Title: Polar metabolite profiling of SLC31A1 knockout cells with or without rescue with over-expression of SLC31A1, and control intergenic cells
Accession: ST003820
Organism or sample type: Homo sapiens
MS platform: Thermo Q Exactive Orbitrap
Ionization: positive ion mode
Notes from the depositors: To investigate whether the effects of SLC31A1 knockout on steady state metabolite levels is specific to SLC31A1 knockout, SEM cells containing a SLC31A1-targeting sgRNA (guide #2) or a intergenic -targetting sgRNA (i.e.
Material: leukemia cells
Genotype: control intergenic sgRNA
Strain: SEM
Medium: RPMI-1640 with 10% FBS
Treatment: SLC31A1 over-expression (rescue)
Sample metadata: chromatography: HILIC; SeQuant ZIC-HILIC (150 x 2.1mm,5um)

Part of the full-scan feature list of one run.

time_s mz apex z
413 161.092 5.7e6 -
418 144.982 7.3e6 -
419 104.071 5.6e6 -
419 203.139 5.6e6 1
421 436.143 7.8e6 1
422 230.186 8.5e6 1
422 211.069 3.8e6 -
424 127.050 4.7e7 1
424 143.045 4.4e7 1
424 125.035 2.9e7 1
424 166.061 2.3e7 1
424 171.076 2.3e7 1
424 109.040 1.4e7 1
424 187.071 8.1e6 1
424 190.107 6.6e6 1
424 113.035 6.4e6 -
424 199.071 6.1e6 1
424 130.050 4.9e6 -
424 205.118 4.1e6 1
426 157.061 2.3e7 1
426 139.050 1.6e7 1
426 191.103 7.3e6 1
427 170.092 4.7e7 1
427 124.087 7.0e6 1
429 111.055 4.0e6 1
429 117.074 3.5e6 -
430 118.086 6.3e7 1
430 124.100 3.8e7 -
430 77.091 9.7e6 -
430 88.076 9.6e6 1
430 72.081 9.0e6 1
430 128.082 3.6e6 1
433 120.066 1.6e7 -
435 70.065 1.8e7 -
438 116.071 1.1e9 1
438 156.102 4.6e6 -
440 122.084 1.1e8 -
440 155.045 4.6e6 1
440 116.074 4.5e6 -
441 70.065 2.5e7 -
441 116.065 5.7e6 -
443 116.066 8.9e6 -
445 116.071 1.3e9 1
445 122.084 1.2e8 -
445 117.068 5.0e6 1
445 121.081 4.1e6 -
446 75.076 4.8e6 -
446 158.092 4.5e6 1
448 116.067 8.9e6 -
448 241.155 3.4e6 1
451 117.068 3.7e6 -
453 116.076 5.2e6 -
456 155.045 4.1e6 -
457 113.035 2.2e7 1
457 173.056 1.2e7 1
457 122.081 8.5e6 1
457 95.024 4.4e6 -
460 182.081 5.6e7 1
460 192.108 5.0e7 -
460 170.092 1.6e7 1
460 165.055 1.3e7 1
460 136.076 1.3e7 1
460 206.102 1.0e7 1
460 174.085 9.9e6 -
460 145.100 9.8e6 -
460 123.044 5.0e6 1
462 128.071 7.3e6 1
464 83.060 4.7e6 -
465 189.087 1.9e8 1
465 171.076 3.1e7 1
465 153.066 9.4e6 1
472 162.112 6.3e7 1
472 219.098 1.3e7 1
472 83.060 4.6e6 -
476 146.118 4.4e7 1
483 175.108 1.4e7 1
488 106.086 3.0e7 -
488 132.102 1.0e7 -
488 201.087 1.0e7 1
492 74.096 1.2e7 1
494 249.108 7.3e6 1
496 173.092 5.0e6 1
497 158.092 1.0e7 1
497 141.066 5.7e6 1
499 106.086 7.1e7 1
499 166.053 2.6e7 1
499 172.067 2.4e7 -
499 88.076 4.7e6 1
504 225.048 8.6e6 1
504 204.087 6.8e6 1
505 185.056 3.9e7 1
505 167.045 1.5e7 1
505 137.035 9.5e6 1
507 203.066 1.2e8 1
507 187.071 2.4e7 1
508 247.058 1.4e7 1
508 155.045 5.0e6 1
511 217.082 6.1e6 1
511 178.071 5.4e6 -
513 244.082 5.5e6 1
